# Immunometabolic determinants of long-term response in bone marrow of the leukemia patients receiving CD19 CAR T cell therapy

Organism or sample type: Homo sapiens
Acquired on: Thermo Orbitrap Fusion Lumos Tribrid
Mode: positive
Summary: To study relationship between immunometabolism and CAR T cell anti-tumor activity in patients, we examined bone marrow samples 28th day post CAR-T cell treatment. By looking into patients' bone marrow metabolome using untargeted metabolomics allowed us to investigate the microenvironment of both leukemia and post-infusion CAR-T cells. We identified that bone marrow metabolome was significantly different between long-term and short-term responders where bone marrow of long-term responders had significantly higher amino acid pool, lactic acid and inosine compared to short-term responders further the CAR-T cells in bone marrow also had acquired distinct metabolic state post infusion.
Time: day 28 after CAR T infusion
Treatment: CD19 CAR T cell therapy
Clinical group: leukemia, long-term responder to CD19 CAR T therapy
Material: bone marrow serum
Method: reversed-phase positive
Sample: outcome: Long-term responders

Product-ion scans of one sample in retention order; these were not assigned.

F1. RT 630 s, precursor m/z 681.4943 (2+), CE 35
101.059:31 101.096:19 103.075:67 115.111:20 129.091:19 131.106:21 133.085:100 145.122:29 147.101:58 159.137:79 177.112:35 178.291:20 184.073:20 191.127:37 205.143:34 217.179:17 249.170:17 681.492:56

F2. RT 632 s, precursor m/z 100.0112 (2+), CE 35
42.034:16 43.018:66 44.049:6 55.054:30 58.065:4 59.060:67 60.044:100 72.080:14 178.287:15

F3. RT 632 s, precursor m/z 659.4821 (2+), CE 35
89.059:100 101.059:33 103.075:47 117.091:13 131.106:18 133.085:70 145.122:24 147.101:43 159.137:60 177.112:15 178.283:51 178.293:51 189.148:13 191.127:27 203.164:23 205.142:18 217.179:13 659.479:12

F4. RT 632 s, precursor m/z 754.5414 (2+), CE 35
101.059:17 103.075:25 117.091:8 131.106:8 133.086:47 145.122:11 147.101:24 149.596:9 149.606:14 149.616:17 149.626:12 159.138:20 161.117:6 177.112:13 184.073:100 191.128:16 205.144:8 754.539:83

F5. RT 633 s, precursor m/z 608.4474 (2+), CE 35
89.059:100 101.059:21 103.075:30 131.106:19 133.085:63 145.122:21 147.101:44 159.137:34 161.117:26 173.153:41 177.112:19 178.287:31 184.074:18 191.127:32 585.031:18 781.146:21 920.985:20 1071.493:20

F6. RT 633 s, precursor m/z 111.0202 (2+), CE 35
42.034:42 58.932:5 75.935:17 88.503:91 97.508:37 100.011:94 116.962:100 134.972:52 157.988:30

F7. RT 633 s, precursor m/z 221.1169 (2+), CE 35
95.085:50 105.069:53 107.085:48 109.064:62 109.101:51 119.085:97 121.101:47 123.080:72 133.101:85 147.116:48 150.099:73 161.096:57 161.132:55 163.111:58 175.111:93 180.102:63 190.998:59 221.117:100

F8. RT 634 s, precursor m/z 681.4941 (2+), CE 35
101.059:33 103.075:43 117.090:22 129.091:13 133.085:100 145.122:16 147.101:38 159.138:29 161.117:11 173.153:19 177.112:30 178.282:23 178.292:70 184.073:19 191.127:32 205.143:14 249.169:14 910.630:12

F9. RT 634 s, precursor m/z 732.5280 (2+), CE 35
101.059:14 103.075:17 115.112:6 133.086:42 145.122:10 147.101:21 149.596:10 149.606:18 149.616:20 149.626:14 149.636:6 159.138:23 177.112:12 184.073:100 191.128:12 203.164:8 205.143:10 715.521:6

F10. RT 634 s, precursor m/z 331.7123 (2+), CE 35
71.085:25 81.070:21 86.096:28 95.085:42 104.107:28 109.101:23 167.022:17 169.086:31 178.287:26 184.073:23 240.099:100 256.024:44 259.001:47 267.871:29 291.148:32 300.154:20 314.030:64 315.028:48

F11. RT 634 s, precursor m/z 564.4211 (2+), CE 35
87.080:21 89.059:100 101.059:39 103.075:80 104.107:22 115.111:24 133.086:28 145.122:23 147.101:30 149.602:26 149.612:43 149.622:33 149.632:19 159.138:85 161.117:23 205.143:19 217.179:18 523.279:43

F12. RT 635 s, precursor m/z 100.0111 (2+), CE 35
42.034:16 43.018:50 44.013:7 44.021:5 44.049:22 55.054:100 56.049:10 57.057:7 58.029:7 58.065:10 70.065:8 72.044:6 72.080:38 77.041:8 79.021:7 82.065:6 83.085:13 178.290:45

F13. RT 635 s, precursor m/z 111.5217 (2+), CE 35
42.034:34 58.932:4 75.935:16 88.503:100 97.508:23 100.011:50 111.519:11 116.962:80 134.972:21 157.988:9

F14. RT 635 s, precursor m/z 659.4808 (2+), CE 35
89.059:100 101.059:21 103.075:31 133.085:66 145.122:21 147.101:35 149.588:17 149.597:32 149.607:60 149.617:70 149.627:44 149.636:18 159.137:42 161.117:19 173.153:17 177.112:17 191.127:35 659.478:29

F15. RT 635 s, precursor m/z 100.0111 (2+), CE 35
42.034:19 43.018:72 44.049:8 55.054:40 58.065:4 59.060:89 60.044:100 72.080:18 83.085:4 178.283:8 178.292:10

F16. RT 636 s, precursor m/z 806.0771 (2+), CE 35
103.075:7 133.086:12 147.101:6 159.138:6 184.073:100 185.076:5 191.128:4 787.594:5 806.075:10

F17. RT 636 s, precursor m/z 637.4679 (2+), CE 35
87.044:20 89.059:100 101.059:25 103.075:51 131.106:20 133.085:68 145.122:22 147.101:47 159.137:59 177.112:20 178.291:26 184.073:23 191.127:27 203.164:19 205.143:22 525.366:20 578.335:16 581.240:22

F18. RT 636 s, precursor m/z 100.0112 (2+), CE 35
42.034:24 43.018:76 44.013:6 44.049:8 55.054:38 56.049:5 59.060:81 60.044:100 72.080:18 149.593:5 149.602:8 149.613:12 149.623:10 149.632:5

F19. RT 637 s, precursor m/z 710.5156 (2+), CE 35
101.059:28 103.075:43 117.091:13 131.106:16 133.085:100 145.122:24 147.101:42 149.599:18 149.609:27 149.620:27 149.630:16 159.137:44 161.117:12 177.112:28 191.127:29 203.164:20 205.143:24 710.513:31

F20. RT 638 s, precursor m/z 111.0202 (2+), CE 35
42.034:41 58.932:6 75.935:17 88.503:90 93.946:5 97.508:35 100.011:96 116.962:100 134.972:52 157.988:32

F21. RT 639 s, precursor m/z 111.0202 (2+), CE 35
42.034:32 58.932:4 75.935:16 88.503:100 97.508:22 100.011:53 116.962:83 134.972:21 157.988:9

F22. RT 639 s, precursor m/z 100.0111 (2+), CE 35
42.034:20 43.018:45 44.013:7 44.049:26 55.054:100 56.049:11 57.044:7 58.029:9 58.052:8 58.065:12 70.065:10 72.044:8 72.068:8 72.081:54 77.041:9 82.065:8 83.085:9 178.289:15

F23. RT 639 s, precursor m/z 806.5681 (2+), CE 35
133.086:8 184.073:100 806.568:50

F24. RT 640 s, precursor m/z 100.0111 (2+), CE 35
42.034:21 43.018:63 44.049:8 55.054:38 58.065:4 59.060:100 60.044:79 72.081:16 77.041:5 83.085:4

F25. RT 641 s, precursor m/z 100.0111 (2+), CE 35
42.034:19 43.018:75 44.049:8 55.054:43 58.065:5 59.060:89 60.044:100 70.065:4 72.080:20 83.085:4 178.288:22

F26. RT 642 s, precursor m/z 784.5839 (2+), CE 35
184.073:100 784.584:47

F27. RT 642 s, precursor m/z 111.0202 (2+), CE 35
42.034:42 58.932:5 75.935:18 88.503:90 91.006:4 93.946:4 97.508:35 100.011:99 116.962:100 134.972:47 157.988:30

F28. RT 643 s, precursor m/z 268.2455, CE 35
59.031:96 61.010:47 71.926:10 73.047:72 75.026:100 77.041:35 91.057:30 93.036:21 95.986:10 100.058:17 102.036:10 105.073:12 114.073:18 116.052:13 137.006:15 150.968:12 213.036:27 241.068:51

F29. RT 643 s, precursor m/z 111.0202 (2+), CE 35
42.034:33 58.932:4 75.935:16 88.503:100 97.508:26 100.011:53 116.962:80 134.972:21 157.988:10

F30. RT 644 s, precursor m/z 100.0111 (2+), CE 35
41.038:6 42.034:5 43.018:27 44.013:5 44.049:19 55.054:100 56.049:7 57.057:7 58.029:8 58.065:9 70.065:6 72.044:5 72.080:45 75.026:7 77.041:11 83.085:13 93.036:7 178.291:6

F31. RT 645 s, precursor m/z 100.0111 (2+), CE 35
42.034:30 43.018:69 44.013:4 44.049:9 55.054:43 58.065:5 59.060:100 60.044:82 72.080:19 77.041:4

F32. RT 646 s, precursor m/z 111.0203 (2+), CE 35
42.034:40 58.932:5 75.935:18 88.503:92 91.006:5 93.946:4 97.508:37 100.011:100 116.962:95 134.972:49 157.988:29

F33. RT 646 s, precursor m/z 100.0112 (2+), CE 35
42.034:23 43.018:66 44.013:5 44.049:9 55.054:44 58.028:4 58.065:5 59.060:100 60.044:87 70.065:5 72.080:18 83.085:4 149.598:5 149.608:10 149.618:11 149.628:6

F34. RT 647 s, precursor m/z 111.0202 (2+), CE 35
42.034:33 58.932:5 75.935:17 88.503:100 89.005:4 97.508:24 100.011:54 116.962:83 134.972:20 157.988:9

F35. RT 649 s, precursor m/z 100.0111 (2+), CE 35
41.038:5 42.034:8 43.018:27 44.013:6 44.021:6 44.049:18 53.038:5 55.054:100 56.049:7 57.057:8 58.029:6 58.065:14 70.065:9 72.080:51 77.041:8 82.065:6 83.085:9 178.287:9

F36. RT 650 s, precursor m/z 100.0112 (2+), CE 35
42.034:23 43.018:70 44.049:9 55.054:43 59.060:100 60.044:73 70.065:4 72.080:20 83.085:5

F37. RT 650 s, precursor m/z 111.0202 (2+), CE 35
42.034:43 58.932:5 75.935:17 88.503:88 91.005:4 93.946:4 97.508:38 100.011:99 116.962:100 134.972:54 157.988:32

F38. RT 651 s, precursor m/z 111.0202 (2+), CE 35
42.034:33 75.935:17 88.503:100 89.005:4 97.508:23 100.011:54 116.962:86 134.972:22 157.988:10

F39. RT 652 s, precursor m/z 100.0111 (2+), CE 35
42.034:26 43.018:68 44.049:9 55.054:49 58.065:5 59.060:100 60.044:68 72.080:21 83.085:4

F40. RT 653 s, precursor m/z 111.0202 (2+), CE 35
42.034:33 58.932:4 75.935:16 88.503:100 97.508:24 100.011:52 116.962:80 134.972:20 157.988:9

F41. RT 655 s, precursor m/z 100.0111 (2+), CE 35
41.038:5 42.034:12 43.018:38 44.013:5 44.021:6 44.049:23 55.054:100 56.049:7 57.057:7 58.028:7 58.065:11 70.065:8 72.080:52 77.041:5 82.065:6 83.085:9 178.288:11

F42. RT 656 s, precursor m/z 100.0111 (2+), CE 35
42.034:29 43.018:60 44.013:5 44.049:9 55.054:37 56.049:4 58.065:6 59.060:100 60.044:58 72.080:15

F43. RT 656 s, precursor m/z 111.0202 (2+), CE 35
42.034:42 58.932:6 75.935:20 79.497:4 88.503:92 91.005:6 93.946:6 97.508:41 100.011:97 116.962:100 134.972:53 157.988:31

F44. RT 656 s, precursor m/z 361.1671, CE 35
69.070:64 81.070:56 88.123:40 95.085:63 97.064:61 109.101:79 123.080:81 129.018:44 131.000:100 140.984:93 143.000:49 155.000:53 157.015:62 166.999:84 170.995:51 174.990:37 189.005:52 199.025:47

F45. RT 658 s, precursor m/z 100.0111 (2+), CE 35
42.034:19 43.018:60 44.049:10 55.054:43 59.060:100 60.044:51 70.065:5 72.081:21 149.602:6 149.613:10 149.623:7

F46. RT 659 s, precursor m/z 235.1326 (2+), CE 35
86.096:100

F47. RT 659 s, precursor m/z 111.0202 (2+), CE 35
43.018:56 45.902:20 46.632:18 50.726:31 56.464:18 58.812:16 60.546:18 63.292:15 64.692:17 74.584:18 86.698:17 89.005:18 101.722:17 124.571:19 178.286:100

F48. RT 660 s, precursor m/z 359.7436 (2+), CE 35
71.085:57 81.070:46 83.085:34 85.101:45 95.085:97 109.101:51 167.982:54 208.995:39 239.236:27 240.129:53 240.628:57 241.021:71 241.128:31 242.019:100 405.214:35 406.212:95 407.213:31 462.239:41

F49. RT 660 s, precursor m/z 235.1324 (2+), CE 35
58.065:10 73.799:11 86.096:87 87.099:47 90.969:12 135.966:10 148.112:11 150.990:56 166.984:100 167.982:25 178.281:15 178.291:48 190.001:16 190.998:19 194.979:54 218.154:15 349.335:11 452.244:11

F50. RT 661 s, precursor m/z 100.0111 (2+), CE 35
41.038:4 42.034:18 43.018:39 44.021:6 44.049:21 53.038:4 55.054:100 56.049:12 57.057:7 58.065:11 70.065:11 72.080:50 82.065:7 83.085:10 85.088:4 178.287:5

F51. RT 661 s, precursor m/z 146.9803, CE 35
64.927:100 91.054:7 105.953:10 119.085:5 123.964:18

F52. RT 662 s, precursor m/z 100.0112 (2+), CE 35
42.034:23 43.018:38 44.049:8 55.054:31 58.052:4 58.065:4 59.060:100 60.044:36 72.068:4 72.080:14 178.292:7

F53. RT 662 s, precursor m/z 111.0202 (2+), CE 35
42.034:42 58.932:5 75.935:16 88.503:87 93.946:5 97.508:34 100.011:100 116.962:96 134.972:52 157.988:30

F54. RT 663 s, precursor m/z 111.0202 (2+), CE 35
42.034:41 58.932:5 75.935:19 88.503:91 89.005:4 91.006:4 93.946:5 97.508:34 100.011:89 100.513:5 116.962:100 134.972:53 157.988:32

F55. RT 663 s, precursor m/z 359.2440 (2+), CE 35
81.070:33 95.085:71 97.064:100 99.044:68 101.059:35 109.101:50 113.059:64 115.075:51 121.101:40 123.080:67 137.096:37 149.590:28 149.600:49 149.610:80 149.621:73 149.630:46 169.086:42 178.287:27

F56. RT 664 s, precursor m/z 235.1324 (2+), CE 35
86.096:100 194.117:5

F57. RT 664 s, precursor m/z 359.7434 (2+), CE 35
95.085:25 97.064:33 99.044:26 109.101:22 165.091:16 169.086:19 172.258:16 178.282:28 178.292:100 195.237:16 242.018:22 313.275:20 349.430:15 388.201:18 406.213:29 462.238:15 468.587:16 510.756:17

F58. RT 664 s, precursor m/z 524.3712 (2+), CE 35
86.096:10 95.085:14 104.107:69 109.101:7 184.073:100 239.237:11 313.274:42 332.175:9 359.244:27 359.744:21 379.757:7 388.202:10 405.214:13 406.212:21 479.251:8 480.249:7 506.359:14 524.370:100

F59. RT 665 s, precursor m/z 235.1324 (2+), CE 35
57.070:13 72.050:11 86.096:50 87.099:32 90.969:12 95.085:9 109.101:9 116.497:10 130.655:10 150.990:52 166.984:100 167.982:34 178.288:20 190.001:18 190.999:31 194.979:46 218.153:13 300.403:9

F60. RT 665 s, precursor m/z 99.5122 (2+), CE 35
42.034:10 43.018:31 44.013:5 44.049:18 55.054:100 56.049:5 57.045:5 57.057:7 58.029:6 58.052:4 58.065:11 70.065:8 72.044:4 72.080:50 77.041:8 82.065:8 83.085:9 178.287:32

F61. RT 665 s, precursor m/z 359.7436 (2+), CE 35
131.659:12 156.918:10 170.824:11 178.287:100 234.792:11 277.521:14 361.267:13

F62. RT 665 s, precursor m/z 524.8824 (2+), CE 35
81.070:22 95.085:40 104.107:21 109.101:25 184.073:27 239.237:26 313.273:100 314.277:49 332.175:24 359.744:18 360.243:62 360.744:34 388.201:25 389.203:23 406.212:53 407.213:48 463.239:18 481.249:21

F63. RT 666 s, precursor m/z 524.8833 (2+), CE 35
81.070:17 95.085:30 109.101:18 184.073:16 239.237:28 313.273:100 314.277:29 332.175:18 350.186:16 359.744:33 360.243:34 380.257:22 380.756:20 388.202:24 406.212:52 407.213:19 480.249:25 718.478:19

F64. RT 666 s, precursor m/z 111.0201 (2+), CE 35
42.034:30 75.935:11 88.503:100 97.508:27 100.011:48 116.962:72 134.972:17 157.988:8

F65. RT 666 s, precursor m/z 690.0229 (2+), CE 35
95.085:21 239.237:26 313.274:100 314.277:16 331.284:16 332.175:24 359.244:63 359.744:58 360.243:26 388.202:21 405.214:32 406.212:57 407.213:13 462.239:14 700.468:14 717.479:17 718.478:39 719.480:13

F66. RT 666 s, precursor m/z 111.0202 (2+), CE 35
42.034:30 58.932:5 75.935:16 88.503:100 97.508:22 100.011:47 116.962:79 134.972:17 157.988:8

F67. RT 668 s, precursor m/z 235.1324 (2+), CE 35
86.096:100 194.117:5

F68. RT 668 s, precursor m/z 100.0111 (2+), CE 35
42.034:14 43.018:25 44.013:4 44.049:20 55.054:100 56.049:10 57.057:7 58.029:5 58.065:11 70.065:6 72.080:47 82.065:5 83.085:7 178.284:11 178.294:9

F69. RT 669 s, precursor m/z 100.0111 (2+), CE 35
42.034:27 43.018:55 44.049:10 55.054:44 58.065:5 59.060:100 60.044:40 70.065:4 72.080:22 83.085:5 178.289:4

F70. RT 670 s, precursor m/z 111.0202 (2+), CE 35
42.034:43 58.932:5 75.935:19 88.503:91 93.946:5 97.508:39 100.011:94 116.962:100 134.972:55 157.988:29

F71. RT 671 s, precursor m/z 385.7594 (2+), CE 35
81.069:65 83.085:49 95.085:90 97.064:63 107.085:44 109.101:58 121.101:63 123.080:42 135.116:43 175.987:40 190.003:40 265.252:68 270.102:51 339.289:36 340.180:74 344.139:55 358.191:41 414.217:100

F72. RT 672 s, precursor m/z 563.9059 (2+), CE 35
95.085:23 97.101:13 109.101:18 121.101:18 135.116:15 149.612:16 247.241:22 265.252:55 339.250:15 339.288:45 340.180:43 358.191:18 385.259:23 385.760:24 386.258:17 413.219:44 414.217:100 415.217:19

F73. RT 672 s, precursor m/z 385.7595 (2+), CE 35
81.070:65 95.085:57 97.065:46 97.101:31 109.101:37 111.080:36 121.101:75 123.080:39 135.116:31 178.288:100 226.038:35 228.073:33 281.781:34 321.851:31 341.159:31 358.192:36 369.190:38 414.217:55

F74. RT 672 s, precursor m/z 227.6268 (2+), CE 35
59.940:13 99.959:5 100.967:100 101.964:15 116.962:19 117.969:9 117.979:6 118.967:20 118.977:10 119.975:47 141.983:7 141.993:5 142.991:9 144.956:52 145.954:18 162.967:25 163.964:17 185.983:7
